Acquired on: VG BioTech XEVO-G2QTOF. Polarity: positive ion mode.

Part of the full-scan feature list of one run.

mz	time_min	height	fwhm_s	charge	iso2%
1087.490	5.45	1.5e3	2	-	-
551.238	5.45	9.7e2	1	1	-
281.155	5.45	7.3e2	4	-	-
413.218	5.45	7.3e2	2	-	-
287.238	5.45	7.2e2	1	-	-
1129.395	5.45	6.8e2	1	-	-
1444.595	5.45	5.9e2	1	-	-
1350.613	5.46	1.2e3	1	-	-
989.504	5.46	6.5e2	1	1	-
1161.995	5.46	6.0e2	1	-	-
1288.689	5.46	5.3e2	0	-	-
827.447	5.46	5.3e2	1	-	-
1193.454	5.46	1.0e3	7	-	-
453.264	5.46	8.8e2	3	-	-
1453.092	5.46	7.9e2	4	-	-
1350.574	5.46	6.0e2	2	-	-
450.236	5.46	1.6e3	10	-	-
126.099	5.46	9.2e2	9	-	-
408.263	5.46	7.6e2	1	1	-
1129.424	5.46	6.0e2	1	-	-
1050.450	5.46	5.3e2	1	1	-
1152.474	5.46	1.1e3	4	1	-
1072.506	5.46	7.5e2	2	-	-
1202.963	5.46	7.5e2	5	1	-
1269.658	5.46	7.1e2	1	-	-
1288.671	5.46	6.8e2	0	-	-
409.171	5.46	6.7e2	2	-	-
283.202	5.46	5.6e2	0	-	-
1005.522	5.46	1.4e3	2	1	-
305.251	5.46	1.1e3	1	-	-
1494.063	5.46	6.7e2	2	1	-
1444.073	5.47	5.6e2	3	-	-
1167.440	5.47	1.4e3	4	-	-
1071.492	5.47	1.0e3	3	-	-
1068.481	5.47	6.8e2	1	-	-
917.403	5.47	5.6e2	3	-	-
1463.095	5.47	5.5e2	4	-	-
95.085	5.47	5.4e2	3	-	-
1185.452	5.47	1.3e3	2	-	-
1192.446	5.47	8.3e2	5	2	-
551.232	5.47	7.3e2	1	1	-
365.141	5.47	6.9e2	3	-	-
1461.585	5.47	6.7e2	1	1	-
827.444	5.47	6.4e2	1	-	-
1151.453	5.47	5.8e2	2	-	-
1186.439	5.47	5.4e2	1	-	-
935.414	5.47	5.2e2	4	1	-
305.247	5.47	9.1e2	1	-	-
107.085	5.47	9.0e2	6	-	-
1161.977	5.47	8.0e2	6	2	-
281.152	5.47	7.4e2	3	-	-
314.139	5.48	9.3e2	3	-	-
1162.475	5.48	5.2e2	1	2	-
1152.459	5.48	8.5e2	2	1	-
1193.439	5.48	8.3e2	2	-	-
1049.454	5.48	8.2e2	3	1	-
1454.093	5.48	6.5e2	2	-	-
566.211	5.48	1.5e3	1	-	-
1462.104	5.48	6.3e2	3	-	-
1369.595	5.48	6.3e2	1	-	-
1089.494	5.48	5.8e2	1	-	-
1106.479	5.48	5.7e2	1	-	-
1042.539	5.48	5.7e2	3	1	-
1005.530	5.48	9.5e2	2	-	-
1087.459	5.48	7.9e2	2	-	-
1462.074	5.48	7.4e2	1	1	-
1073.497	5.48	5.1e2	1	-	-
1161.480	5.49	8.4e2	4	-	-
1068.452	5.49	6.1e2	2	-	-
1197.474	5.49	5.1e2	2	-	-
618.266	5.49	5.0e2	2	-	-
1153.480	5.49	7.4e2	2	1	-
1069.477	5.49	6.0e2	4	1	-
1041.544	5.49	1.3e3	4	-	-
1367.579	5.49	7.7e2	0	1	23
301.217	5.49	7.1e2	2	-	-
767.381	5.49	6.5e2	2	-	-
1452.597	5.49	5.2e2	2	-	-
408.291	5.49	5.2e2	0	-	-
1166.454	5.49	1.2e3	1	-	-
1194.546	5.49	9.2e2	3	-	-
171.091	5.49	7.5e2	3	-	-
869.460	5.49	7.2e2	3	-	-
267.208	5.49	6.2e2	1	-	-
533.235	5.49	6.0e2	1	-	-
367.125	5.49	5.5e2	2	-	-
1193.954	5.49	5.4e2	3	-	-
1005.499	5.49	5.0e2	1	-	-
1367.631	5.49	7.6e2	1	-	-
533.212	5.49	6.5e2	1	-	-
127.039	5.49	6.1e2	8	-	-
1205.465	5.50	1.6e3	1	-	-
586.227	5.50	1.2e3	1	-	-
1152.975	5.50	8.5e2	6	1	-
281.156	5.50	7.3e2	2	-	-
689.388	5.50	6.6e2	1	-	-
1071.503	5.50	5.4e2	1	-	-
566.218	5.50	1.6e3	1	-	-
1124.497	5.50	1.1e3	1	-	-
406.204	5.50	1.1e3	2	-	-
205.071	5.50	8.5e2	3	-	-
1129.416	5.50	7.6e2	2	-	-
426.308	5.50	6.8e2	3	-	-
1032.507	5.50	6.6e2	3	-	-
593.299	5.50	1.3e3	3	-	-
1167.427	5.50	1.0e3	1	-	-
187.060	5.50	7.8e2	4	-	-
869.442	5.50	6.8e2	2	1	-
408.299	5.50	5.5e2	2	-	-
1444.576	5.50	5.1e2	1	1	-
1005.520	5.50	9.9e2	2	1	-
469.253	5.50	9.4e2	5	-	-
444.315	5.50	8.4e2	2	-	-
107.085	5.50	7.7e2	5	-	-
1194.579	5.50	7.5e2	3	-	-
233.188	5.50	6.6e2	2	-	-
314.135	5.50	5.2e2	1	-	-
1031.504	5.50	9.8e2	2	-	-
451.246	5.50	6.4e2	1	-	-
1368.600	5.50	5.3e2	1	-	-
1050.459	5.50	5.0e2	1	-	-
1185.462	5.51	8.8e2	1	-	-
1106.527	5.51	8.0e2	1	-	-
586.238	5.51	6.7e2	1	-	-
1194.563	5.51	1.4e3	3	-	-
285.221	5.51	1.0e3	3	-	-
705.346	5.51	8.5e2	1	-	-
1453.084	5.51	6.9e2	3	-	-
1365.605	5.51	5.6e2	1	-	-
594.303	5.51	5.4e2	1	-	-
653.234	5.51	5.1e2	1	-	-
159.117	5.51	5.1e2	1	-	-
1129.383	5.51	5.0e2	2	-	-
487.263	5.51	1.6e3	6	-	-
215.180	5.51	1.2e3	4	-	-
1162.483	5.51	6.4e2	1	-	-
1366.586	5.51	5.7e2	3	-	-
1185.445	5.51	8.9e2	1	-	-
1167.446	5.51	7.7e2	3	-	-
303.230	5.51	6.8e2	3	-	-
1024.527	5.51	5.2e2	1	-	-
706.354	5.51	5.0e2	2	-	-
766.375	5.51	5.5e2	4	-	-
1041.547	5.52	1.1e3	1	1	-
1153.458	5.52	6.6e2	0	1	-
287.243	5.52	5.3e2	1	-	-
1205.456	5.52	1.3e3	2	-	-
147.116	5.52	5.5e2	2	-	-
1068.466	5.52	9.5e2	3	-	-
287.231	5.52	6.3e2	1	-	-
171.095	5.52	6.0e2	1	-	-
488.272	5.52	5.6e2	2	-	-
553.298	5.52	5.0e2	1	-	-
765.374	5.53	9.1e2	3	-	-
586.221	5.53	8.9e2	3	-	-
440.289	5.53	7.8e2	2	-	-
1493.566	5.53	6.5e2	2	-	-
1167.458	5.53	5.9e2	1	-	-
451.242	5.53	5.1e2	2	-	-
423.291	5.53	7.0e2	1	-	-
1152.463	5.53	6.7e2	2	-	-
1193.462	5.53	9.5e2	2	-	-
705.351	5.53	8.4e2	1	-	-
1161.980	5.53	7.8e2	2	-	-
1023.531	5.53	6.3e2	3	-	-
1005.508	5.53	6.0e2	1	-	-
530.194	5.53	5.0e2	1	-	-
1031.515	5.53	5.0e2	1	-	-
1462.089	5.53	7.7e2	2	-	-
407.289	5.53	6.5e2	1	-	-
398.139	5.53	6.1e2	1	-	-
1493.066	5.53	5.6e2	2	-	-
575.286	5.53	4.9e2	3	-	-
487.273	5.54	7.7e2	1	-	-
1124.483	5.54	6.3e2	1	-	-
1202.976	5.54	5.0e2	0	-	-
1104.522	5.54	8.8e2	1	-	-
1107.492	5.54	5.6e2	2	-	-
1454.100	5.54	5.1e2	1	-	-
285.222	5.54	6.2e2	3	-	-
267.212	5.54	5.0e2	1	-	-
287.237	5.54	1.2e3	2	-	-
124.083	5.54	7.4e2	2	-	-
618.265	5.54	5.3e2	1	-	-
269.227	5.54	7.1e2	5	-	-
259.205	5.55	1.3e3	6	1	-
1192.948	5.55	8.6e2	3	-	-
553.306	5.55	6.3e2	1	-	-
443.313	5.55	1.0e3	2	-	-
567.222	5.55	6.4e2	1	-	-
269.224	5.55	6.1e2	2	-	-
1167.445	5.55	5.4e2	1	-	-
1192.444	5.55	6.3e2	0	-	-
529.198	5.55	6.0e2	1	-	-
1367.607	5.55	6.4e2	1	-	-
1185.476	5.55	6.0e2	1	-	-
548.200	5.56	6.8e2	2	-	-
425.309	5.56	6.1e2	1	-	-
1067.480	5.56	5.8e2	2	-	-
682.246	5.56	5.7e2	3	-	-
